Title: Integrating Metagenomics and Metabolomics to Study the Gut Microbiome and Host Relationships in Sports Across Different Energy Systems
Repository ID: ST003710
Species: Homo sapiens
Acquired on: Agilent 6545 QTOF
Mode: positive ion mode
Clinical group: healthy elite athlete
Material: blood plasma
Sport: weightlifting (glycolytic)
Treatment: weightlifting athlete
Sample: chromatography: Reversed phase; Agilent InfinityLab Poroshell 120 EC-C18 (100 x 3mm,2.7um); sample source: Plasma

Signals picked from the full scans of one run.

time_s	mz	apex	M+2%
1086	79.938	2.6e3	-
1086	216.913	1.8e3	-
1086	184.088	1.8e3	-
1086	715.575	1.7e3	-
1086	635.461	1.4e3	-
1086	185.078	1.3e3	-
1087	923.496	1.8e3	-
1088	111.117	1.8e3	-
1088	850.541	1.7e3	-
1088	627.536	1.7e3	-
1088	91.930	1.3e3	-
1089	571.430	6.1e3	-
1089	96.938	3.8e3	-
1089	67.998	1.5e3	-
1089	823.514	1.4e3	-
1090	80.940	3.7e3	-
1090	68.982	3.0e3	-
1090	866.500	2.2e3	-
1090	95.086	1.5e3	-
1090	243.884	1.4e3	-
1090	104.107	1.4e3	-
1090	133.101	1.3e3	-
1091	99.925	3.1e3	-
1091	284.296	2.7e3	-
1091	263.237	2.1e3	-
1091	122.054	2.0e3	-
1091	77.039	1.9e3	-
1091	595.495	1.4e3	-
1091	398.762	1.4e3	-
1091	876.472	1.3e3	-
1091	340.349	1.3e3	-
1091	83.938	1.2e3	-
1091	101.964	1.2e3	-
1092	279.232	1.6e3	-
1092	133.930	1.4e3	-
1093	619.491	7.6e3	14
1093	140.951	3.3e3	-
1093	770.564	1.9e3	-
1093	576.470	1.7e3	-
1093	89.060	1.7e3	-
